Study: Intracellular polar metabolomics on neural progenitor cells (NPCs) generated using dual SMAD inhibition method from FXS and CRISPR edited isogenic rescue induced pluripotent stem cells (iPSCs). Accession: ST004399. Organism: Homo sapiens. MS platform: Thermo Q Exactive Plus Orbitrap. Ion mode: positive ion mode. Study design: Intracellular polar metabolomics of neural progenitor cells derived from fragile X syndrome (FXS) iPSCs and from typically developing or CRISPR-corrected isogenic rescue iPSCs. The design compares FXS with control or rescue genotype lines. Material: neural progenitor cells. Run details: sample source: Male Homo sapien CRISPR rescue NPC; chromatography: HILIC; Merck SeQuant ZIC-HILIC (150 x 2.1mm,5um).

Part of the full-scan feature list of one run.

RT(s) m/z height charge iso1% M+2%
942 149.096 3.2e4 - - -
944 617.822 1.0e5 - - -
944 123.051 5.6e4 - - -
944 149.060 4.1e4 - - -
944 377.926 3.7e4 - - -
944 148.087 3.4e4 - - -
945 147.068 5.4e4 - - -
945 178.086 4.2e4 - - -
945 163.144 4.0e4 - - -
947 827.753 5.4e4 - - -
947 235.913 4.9e4 - - -
947 342.139 3.3e4 - - -
948 174.112 3.7e4 - - -
948 110.073 3.2e4 - - -
949 91.055 9.4e4 - - -
949 118.082 7.4e4 - - -
949 233.914 4.7e4 - - -
951 621.192 6.5e4 - - -
951 206.081 4.2e4 - - -
951 308.091 3.8e4 - - -
951 259.956 3.2e4 - - -
951 198.112 3.1e4 - - -
952 250.093 4.1e4 - - -
952 161.071 3.2e4 - - -
954 186.112 4.1e4 - - -
955 294.202 4.4e4 - - -
955 136.057 4.2e4 - - -
955 117.066 3.9e4 - - -
955 234.185 3.4e4 - - -
955 123.079 3.1e4 - - -
957 154.123 5.3e4 - - -
957 268.118 4.8e4 - - -
957 216.087 3.8e4 - - -
957 285.200 3.6e4 - - -
958 112.040 4.9e4 - - -
958 174.160 4.6e4 - - -
958 147.984 4.1e4 - - -
960 312.213 4.7e4 - - -
960 293.934 4.5e4 - - -
960 124.112 4.3e4 - - -
960 136.067 4.1e4 - - -
960 195.088 3.9e4 - - -
961 123.051 6.4e4 - - -
961 429.278 5.4e4 - - -
961 206.102 4.3e4 - - -
961 137.107 3.7e4 - - -
961 179.118 3.2e4 - - -
962 105.045 3.7e4 - - -
962 201.160 3.6e4 - - -
962 180.113 3.0e4 - - -
965 103.956 5.5e4 - - -
965 81.070 3.8e4 - - -
965 147.084 3.4e4 - - -
967 338.908 3.9e4 - - -
967 180.044 3.5e4 - - -
967 250.994 3.5e4 - - -
968 141.121 5.5e4 - - -
968 71.069 3.1e4 - - -
970 175.108 5.6e4 - - -
970 268.118 5.2e4 - - -
970 178.035 4.0e4 - - -
970 400.244 3.5e4 - - -
971 91.055 1.1e5 - - -
971 192.098 3.6e4 - - -
971 174.112 3.4e4 - - -
971 375.013 2.8e4 - - -
974 706.224 4.6e4 - - -
975 174.160 4.1e4 - - -
975 286.237 3.5e4 - - -
977 618.198 5.7e4 - - -
977 429.278 3.9e4 - - -
978 250.093 4.4e4 - - -
980 185.165 4.5e4 - - -
980 107.071 3.7e4 - - -
980 475.956 3.1e4 - - -
981 827.753 6.3e4 - - -
981 133.134 3.5e4 - - -
981 175.090 3.3e4 - - -
